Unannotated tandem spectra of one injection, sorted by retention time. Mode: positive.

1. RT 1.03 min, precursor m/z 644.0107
228.974 : 134
288.929 : 52
327.996 : 69
406.954 : 72
432.800 : 47
439.961 : 48
454.693 : 31
499.982 : 57
501.894 : 72
517.991 : 72
538.005 : 94
552.604 : 38
579.942 : 45
582.005 : 190
599.950 : 77
601.447 : 36
601.724 : 30
602.018 : 271
603.135 : 36
637.970 : 57
639.967 : 94
644.015 : 1000

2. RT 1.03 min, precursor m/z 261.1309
98.098 : 98
119.049 : 391
125.028 : 75
135.111 : 34
136.074 : 60
137.093 : 77
162.944 : 114
164.109 : 178
198.107 : 113
206.938 : 66
218.156 : 370
219.155 : 74
219.167 : 89
243.079 : 99
261.131 : 1000

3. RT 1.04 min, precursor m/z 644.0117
187.081 : 86
287.950 : 176
311.003 : 255
318.885 : 113
331.943 : 150
361.903 : 167
372.976 : 120
379.068 : 109
393.965 : 60
394.977 : 98
431.746 : 133
435.977 : 79
510.794 : 66
519.997 : 99
543.538 : 146
597.951 : 98
602.021 : 386
603.036 : 259
639.955 : 83
640.955 : 92
644.012 : 1000

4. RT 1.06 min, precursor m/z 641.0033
125.989 : 199
266.916 : 314
360.820 : 128
394.053 : 247
394.973 : 98
442.713 : 155
455.783 : 287
466.907 : 250
468.767 : 139
483.080 : 416
512.810 : 267
531.548 : 189
536.740 : 172
558.019 : 243
597.939 : 172
601.964 : 142
602.030 : 1000
603.030 : 128
621.013 : 459
622.072 : 206

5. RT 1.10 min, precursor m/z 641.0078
248.970 : 300
293.240 : 117
404.897 : 409
455.986 : 244
491.811 : 117
508.882 : 304
540.005 : 217
541.993 : 217
544.978 : 452
550.436 : 217
558.807 : 126
602.023 : 1000
603.026 : 348
604.029 : 278
623.026 : 287
638.198 : 244

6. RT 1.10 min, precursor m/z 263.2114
98.096 : 325
119.050 : 1000
119.931 : 52
120.051 : 135
120.071 : 56
121.069 : 90
137.060 : 132
164.110 : 246
165.111 : 89
167.991 : 81
179.002 : 71
216.909 : 81
218.156 : 457
219.149 : 121
247.248 : 106

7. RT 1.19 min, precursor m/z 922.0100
150.960 : 67
193.085 : 108
301.143 : 129
301.210 : 95
453.941 : 114
546.673 : 106
590.485 : 112
602.008 : 182
639.806 : 125
642.796 : 80
646.019 : 139
666.977 : 122
752.444 : 70
780.982 : 74
922.004 : 1000

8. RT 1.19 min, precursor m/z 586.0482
125.997 : 77
226.969 : 91
250.840 : 57
268.920 : 77
283.954 : 92
290.931 : 51
329.951 : 56
455.980 : 53
456.011 : 58
475.977 : 43
494.007 : 61
540.878 : 59
540.996 : 42
558.019 : 1000
559.033 : 165
586.054 : 202

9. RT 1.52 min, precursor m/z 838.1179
145.086 : 89
213.020 : 74
217.067 : 78
217.098 : 246
333.319 : 45
334.891 : 66
336.929 : 44
481.882 : 49
489.717 : 47
534.815 : 55
601.574 : 69
606.972 : 46
622.033 : 1000
623.034 : 128
624.019 : 47
644.021 : 205
666.359 : 47
693.931 : 53
808.861 : 54

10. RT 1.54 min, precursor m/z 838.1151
144.081 : 147
155.059 : 69
217.101 : 76
218.114 : 50
220.070 : 59
221.080 : 46
332.220 : 56
353.414 : 78
384.216 : 45
429.062 : 60
494.774 : 48
511.150 : 48
540.001 : 40
602.050 : 103
621.966 : 98
622.033 : 1000
623.026 : 162
624.031 : 117
644.007 : 124
646.020 : 50
657.060 : 47
657.897 : 43
778.006 : 40
796.048 : 80

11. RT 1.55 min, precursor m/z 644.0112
134.997 : 96
147.954 : 62
180.884 : 69
291.045 : 52
350.898 : 37
386.870 : 44
455.964 : 88
477.986 : 56
583.026 : 89
602.016 : 288
603.048 : 68
639.694 : 55
639.994 : 69
644.005 : 1000

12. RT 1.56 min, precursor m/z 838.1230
144.082 : 290
217.100 : 349
218.103 : 104
221.942 : 58
452.967 : 83
536.836 : 105
540.009 : 61
558.012 : 44
621.961 : 111
622.028 : 1000
622.901 : 51
623.039 : 66
623.085 : 59
624.029 : 126
644.013 : 173
707.003 : 64

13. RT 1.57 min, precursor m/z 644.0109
191.965 : 111
209.757 : 53
228.996 : 58
248.975 : 181
330.945 : 128
387.866 : 107
435.975 : 97
446.893 : 75
448.724 : 79
461.154 : 69
479.989 : 126
495.812 : 64
512.124 : 111
537.998 : 56
558.013 : 45
573.400 : 56
582.021 : 107
602.013 : 279
640.971 : 92
644.007 : 1000

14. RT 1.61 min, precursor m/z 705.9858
194.959 : 137
290.935 : 144
344.889 : 114
356.841 : 240
364.836 : 128
405.967 : 128
406.102 : 119
440.815 : 130
470.835 : 119
498.894 : 116
523.805 : 107
531.056 : 109
535.936 : 110
540.002 : 91
546.745 : 84
562.010 : 116
583.039 : 235
586.888 : 94
602.025 : 655
606.828 : 103
622.030 : 276
624.009 : 126
644.014 : 1000
645.013 : 201
665.980 : 112
685.988 : 214
686.017 : 146
687.982 : 91

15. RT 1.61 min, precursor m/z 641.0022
191.065 : 232
359.234 : 168
406.857 : 144
409.145 : 229
413.899 : 134
415.960 : 188
435.994 : 85
453.729 : 122
460.926 : 173
482.117 : 185
548.836 : 166
558.015 : 139
578.004 : 117
582.015 : 100
602.025 : 1000
603.024 : 178

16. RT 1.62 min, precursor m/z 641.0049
208.091 : 155
282.904 : 91
308.995 : 100
310.815 : 112
332.926 : 118
333.045 : 114
462.977 : 109
465.239 : 90
520.931 : 81
558.010 : 72
581.858 : 69
602.017 : 1000
602.117 : 120
603.048 : 105
619.982 : 121
623.044 : 90

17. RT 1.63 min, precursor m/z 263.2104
119.047 : 1000
120.050 : 149
137.077 : 127
164.109 : 326
165.109 : 105
179.109 : 163
212.840 : 55
218.156 : 199

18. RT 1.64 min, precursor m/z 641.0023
117.999 : 151
255.922 : 138
262.059 : 70
270.015 : 73
291.047 : 256
319.004 : 130
328.180 : 130
337.109 : 198
356.901 : 70
359.249 : 146
377.009 : 141
379.050 : 138
413.979 : 107
426.841 : 120
444.959 : 107
477.973 : 89
478.817 : 117
538.005 : 157
572.307 : 198
577.177 : 170
601.581 : 104
602.030 : 1000
603.037 : 185
619.975 : 112
622.030 : 138
640.998 : 449

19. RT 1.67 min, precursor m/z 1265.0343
304.006 : 88
352.021 : 76
522.694 : 45
544.826 : 132
602.814 : 62
644.014 : 1000
644.973 : 113
645.011 : 203
645.049 : 132
646.004 : 47
660.716 : 76
764.794 : 83
922.074 : 52
930.848 : 50
958.669 : 60
1019.043 : 68
1049.901 : 50
1088.644 : 51
1166.821 : 62

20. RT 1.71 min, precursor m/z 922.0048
277.111 : 35
282.934 : 111
301.139 : 109
302.026 : 53
302.951 : 44
303.947 : 131
464.006 : 83
534.644 : 57
545.947 : 75
549.891 : 54
553.742 : 99
560.788 : 53
561.199 : 72
622.064 : 79
645.023 : 89
646.108 : 35
653.811 : 46
686.983 : 45
723.724 : 43
734.370 : 50
792.018 : 69
885.000 : 57
922.010 : 1000

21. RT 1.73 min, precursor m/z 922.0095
221.051 : 230
263.093 : 130
273.030 : 86
301.142 : 98
464.910 : 151
466.833 : 51
516.769 : 68
562.890 : 68
604.948 : 56
664.931 : 67
706.980 : 95
776.995 : 80
789.977 : 95
851.959 : 44
887.718 : 62
919.216 : 91
922.017 : 1000

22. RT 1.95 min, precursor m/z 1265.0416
148.938 : 133
157.092 : 141
259.943 : 106
265.138 : 107
599.696 : 116
641.030 : 58
641.882 : 150
644.009 : 1000
644.242 : 54
645.025 : 109
646.034 : 80
650.513 : 64
699.062 : 86
796.310 : 70
867.109 : 64
882.895 : 73
916.622 : 67
1040.473 : 80
1078.676 : 109
1158.767 : 116
1164.554 : 84
1202.966 : 106
1214.937 : 54

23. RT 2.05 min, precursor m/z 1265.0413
140.067 : 125
181.026 : 105
323.145 : 115
644.013 : 1000
645.029 : 253
645.134 : 69
650.643 : 62
747.666 : 125
948.566 : 107
956.858 : 112
1167.647 : 82

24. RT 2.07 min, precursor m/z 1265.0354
259.943 : 113
267.117 : 140
301.204 : 123
580.739 : 51
643.922 : 107
644.014 : 1000
645.032 : 56
646.316 : 146
661.924 : 95
687.845 : 78
770.505 : 51
786.850 : 95
877.953 : 81
891.705 : 84
914.714 : 64
936.233 : 47
1033.873 : 138
1098.171 : 70
1135.540 : 81
1151.996 : 93
1221.870 : 79

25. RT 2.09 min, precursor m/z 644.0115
219.025 : 152
294.900 : 67
351.891 : 115
371.960 : 115
426.746 : 87
432.804 : 108
462.879 : 107
475.979 : 136
482.986 : 141
517.997 : 95
560.982 : 95
577.999 : 57
582.014 : 185
599.848 : 110
599.971 : 89
602.006 : 200
602.050 : 244
603.025 : 43
621.962 : 54
640.954 : 80
641.000 : 134
644.009 : 1000

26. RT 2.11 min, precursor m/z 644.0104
232.923 : 128
282.915 : 123
287.943 : 168
312.892 : 111
335.902 : 128
356.908 : 160
376.347 : 53
476.991 : 112
494.947 : 123
498.968 : 118
502.007 : 144
579.960 : 178
602.012 : 298
602.061 : 84
602.102 : 68
644.008 : 1000

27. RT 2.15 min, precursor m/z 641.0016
304.904 : 113
331.225 : 125
374.830 : 80
380.883 : 103
393.048 : 154
393.956 : 117
433.012 : 103
455.908 : 136
458.742 : 59
460.072 : 174
495.996 : 115
496.796 : 164
535.196 : 66
536.793 : 62
537.200 : 95
539.986 : 67
541.021 : 108
546.926 : 97
581.978 : 90
582.013 : 61
583.875 : 67
602.020 : 1000
603.004 : 74
604.020 : 100
616.648 : 59
641.011 : 397

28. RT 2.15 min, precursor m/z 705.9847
173.080 : 166
314.896 : 106
336.921 : 118
367.156 : 135
407.135 : 128
422.818 : 76
472.863 : 113
498.913 : 106
508.879 : 97
533.784 : 107
547.719 : 104
554.037 : 81
555.950 : 121
562.054 : 81
573.874 : 107
582.008 : 85
598.944 : 104
600.123 : 116
602.017 : 676
622.032 : 232
638.292 : 94
639.961 : 99
641.016 : 144
644.016 : 617
645.016 : 218
647.037 : 87
685.982 : 163
705.986 : 1000

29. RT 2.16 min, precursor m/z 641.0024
266.980 : 89
275.971 : 118
279.128 : 104
338.989 : 135
369.838 : 101
407.092 : 83
435.987 : 120
443.129 : 125
483.896 : 150
488.146 : 103
530.920 : 83
545.982 : 122
548.029 : 76
556.922 : 75
558.036 : 150
563.172 : 145
582.017 : 111
582.965 : 122
602.019 : 1000
603.028 : 128
622.098 : 89
637.303 : 83

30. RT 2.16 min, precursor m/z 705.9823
269.933 : 70
388.873 : 110
395.112 : 56
480.833 : 124
493.852 : 104
501.791 : 81
503.998 : 148
510.261 : 101
519.995 : 61
536.156 : 104
549.776 : 87
561.994 : 140
582.034 : 51
602.017 : 759
603.012 : 76
622.021 : 369
622.168 : 103
643.923 : 68
643.956 : 117
644.011 : 666
645.006 : 250
646.019 : 152
667.879 : 106
670.720 : 78
679.975 : 47
685.982 : 230
690.641 : 68
705.980 : 1000

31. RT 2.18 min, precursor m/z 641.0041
176.036 : 144
209.966 : 160
262.912 : 95
269.954 : 95
310.995 : 224
331.221 : 130
361.018 : 90
392.970 : 123
412.770 : 67
475.988 : 99
476.851 : 171
515.791 : 90
516.916 : 95
517.867 : 95
519.988 : 58
539.954 : 88
539.998 : 90
582.010 : 104
595.967 : 102
602.022 : 1000
602.304 : 79
603.026 : 157
619.951 : 148
637.924 : 79
637.985 : 114
641.004 : 58

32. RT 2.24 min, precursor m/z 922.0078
133.979 : 472
164.899 : 451
301.078 : 472
301.139 : 1000
302.155 : 563
448.001 : 282
474.892 : 303
510.284 : 232
512.325 : 282
512.414 : 183
618.128 : 204
620.977 : 267
646.653 : 289
890.205 : 408

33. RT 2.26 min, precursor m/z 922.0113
285.916 : 83
301.143 : 71
318.021 : 122
397.101 : 90
399.941 : 78
425.954 : 58
434.497 : 98
523.011 : 79
540.005 : 42
554.711 : 68
554.982 : 98
561.836 : 71
570.152 : 69
611.406 : 83
622.040 : 50
628.004 : 79
644.007 : 69
647.154 : 73
669.019 : 126
728.900 : 84
836.964 : 51
846.003 : 79
922.005 : 1000

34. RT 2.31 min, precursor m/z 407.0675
213.016 : 51
215.002 : 66
215.028 : 1000
216.031 : 125
217.024 : 171

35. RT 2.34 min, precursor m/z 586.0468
125.997 : 99
146.002 : 184
188.010 : 94
232.935 : 77
303.927 : 158
336.963 : 92
348.045 : 122
364.932 : 124
376.938 : 137
391.986 : 105
393.282 : 124
394.972 : 96
398.875 : 184
400.085 : 137
406.012 : 131
431.977 : 184
443.116 : 130
475.980 : 124
493.990 : 120
558.015 : 1000
559.007 : 221
560.021 : 111
586.045 : 370

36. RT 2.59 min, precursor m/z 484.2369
100.113 : 399
107.048 : 718
108.055 : 120
124.087 : 170
156.010 : 65
186.035 : 162
187.046 : 45
204.044 : 73
206.155 : 1000
207.160 : 116
279.056 : 42
279.092 : 531
280.094 : 43

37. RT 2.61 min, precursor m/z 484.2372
100.112 : 423
102.091 : 95
107.048 : 1000
108.053 : 173
124.085 : 232
135.084 : 121
155.119 : 84
156.012 : 61
162.092 : 86
204.042 : 66
206.151 : 565
207.151 : 53
231.156 : 43
264.969 : 50
279.090 : 557
279.139 : 52
280.087 : 46
281.079 : 46
281.098 : 58
331.885 : 74
409.185 : 65
440.193 : 60

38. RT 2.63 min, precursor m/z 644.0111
219.054 : 89
234.736 : 105
331.942 : 42
373.973 : 81
391.938 : 89
458.802 : 80
506.077 : 81
519.013 : 75
524.975 : 83
532.105 : 64
533.136 : 117
582.026 : 174
583.022 : 106
602.024 : 750
604.975 : 75
605.906 : 52
626.346 : 111
637.970 : 77
639.976 : 52
644.009 : 1000

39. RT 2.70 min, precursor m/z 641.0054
252.964 : 124
303.976 : 97
310.947 : 97
348.883 : 104
368.947 : 182
393.966 : 100
455.992 : 77
499.867 : 77
540.004 : 277
542.018 : 71
558.926 : 95
582.026 : 180
599.939 : 66
602.023 : 1000
602.775 : 99
603.018 : 153
604.020 : 134
606.039 : 60
606.577 : 119
610.053 : 77
624.002 : 109
639.036 : 143
641.007 : 99

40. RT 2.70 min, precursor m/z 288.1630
119.044 : 80
119.088 : 76
130.077 : 80
137.061 : 65
147.045 : 51
153.065 : 136
156.078 : 62
169.100 : 117
179.085 : 65
180.094 : 55
181.059 : 60
185.033 : 55
186.992 : 47
192.144 : 53
195.042 : 55
197.101 : 52
199.065 : 50
206.128 : 69
225.092 : 1000
226.093 : 109
240.112 : 45
286.184 : 41

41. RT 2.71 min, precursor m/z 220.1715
107.021 : 208
107.049 : 1000
111.026 : 133
124.047 : 45

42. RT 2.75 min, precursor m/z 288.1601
119.050 : 116
129.071 : 46
182.075 : 74
183.079 : 43
197.100 : 61
225.093 : 1000
226.094 : 132
227.100 : 42

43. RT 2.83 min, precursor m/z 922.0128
191.045 : 122
202.978 : 163
240.847 : 132
301.916 : 77
326.179 : 137
533.089 : 69
613.085 : 84
622.023 : 59
629.835 : 132
630.728 : 110
633.896 : 82
643.940 : 84
644.016 : 232
644.065 : 194
669.868 : 77
671.748 : 48
672.041 : 55
681.627 : 69
698.791 : 53
710.840 : 106
717.971 : 102
760.762 : 90
782.896 : 71
784.942 : 64
833.109 : 59
834.113 : 106
867.929 : 62
921.999 : 1000

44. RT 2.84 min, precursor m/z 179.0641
96.004 : 37
108.002 : 31
135.015 : 383
136.019 : 621
137.026 : 65
137.056 : 33
138.024 : 56
149.999 : 53
163.039 : 64
164.040 : 720
165.027 : 48
165.045 : 32
166.036 : 56
177.037 : 30
179.065 : 1000

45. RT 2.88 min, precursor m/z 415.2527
99.041 : 167
104.094 : 127
107.071 : 182
123.114 : 184
145.053 : 297
145.910 : 86
159.065 : 340
172.067 : 96
173.008 : 199
177.123 : 135
189.010 : 142
192.943 : 110
202.110 : 1000
202.975 : 128
215.066 : 128
216.132 : 179
224.073 : 166
238.099 : 150
250.972 : 145
252.062 : 140
255.060 : 350
255.090 : 96
272.129 : 95
300.151 : 110
309.119 : 90
342.206 : 83
373.950 : 84
381.233 : 108

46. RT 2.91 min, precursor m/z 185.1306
97.973 : 237
108.053 : 124
109.103 : 200
113.968 : 256
116.973 : 287
121.065 : 197
132.051 : 158
139.060 : 208
141.111 : 197
142.084 : 273
143.090 : 192
152.062 : 211
153.074 : 456
153.142 : 99
154.079 : 445
155.086 : 361
158.078 : 197
165.075 : 135
166.120 : 172
167.090 : 487
168.095 : 141
169.100 : 839
178.075 : 777
179.089 : 1000
181.074 : 287
182.073 : 713
183.097 : 189

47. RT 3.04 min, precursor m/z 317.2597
119.050 : 483
137.059 : 46
218.156 : 1000
219.159 : 151

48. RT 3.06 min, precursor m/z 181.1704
99.096 : 336
113.963 : 76
137.101 : 47
149.021 : 115
164.039 : 115
179.038 : 90
179.064 : 89
181.170 : 1000

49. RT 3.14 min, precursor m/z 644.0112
253.937 : 123
286.938 : 99
309.036 : 83
311.913 : 82
332.011 : 136
357.839 : 80
359.998 : 83
362.053 : 107
393.969 : 109
407.099 : 88
418.780 : 128
435.972 : 115
436.910 : 95
440.993 : 104
478.188 : 91
495.179 : 109
518.033 : 88
532.159 : 93
538.019 : 111
540.001 : 168
582.023 : 191
601.953 : 90
602.024 : 406
603.025 : 93
604.021 : 101
639.965 : 143
640.991 : 188
644.008 : 1000

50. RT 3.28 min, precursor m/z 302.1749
107.053 : 66
141.068 : 61
154.076 : 70
169.100 : 391
170.104 : 73
179.085 : 125
182.077 : 110
183.080 : 45
197.096 : 1000
198.100 : 179
207.083 : 84
210.066 : 96
225.090 : 622
226.094 : 224
270.151 : 293

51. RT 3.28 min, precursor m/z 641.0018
212.147 : 94
263.054 : 139
312.981 : 100
314.862 : 215
349.071 : 91
396.961 : 89
404.975 : 62
415.007 : 94
425.838 : 96
434.968 : 134
441.333 : 105
508.087 : 70
512.980 : 122
521.102 : 115
531.991 : 103
540.016 : 77
548.346 : 107
567.067 : 107
582.041 : 60
582.984 : 82
600.392 : 112
602.024 : 1000
603.038 : 110
603.971 : 65
604.467 : 62
606.313 : 72
621.999 : 218
637.453 : 65

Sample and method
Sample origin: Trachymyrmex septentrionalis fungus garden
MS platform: maXis
Run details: material: fungus garden; extract: dichloromethane-methanol 2:1; method: reverse phase C18, ESI positive, maXis Q-TOF; latitude and longitude as deposited: 35.88 N, 78.76 W
Data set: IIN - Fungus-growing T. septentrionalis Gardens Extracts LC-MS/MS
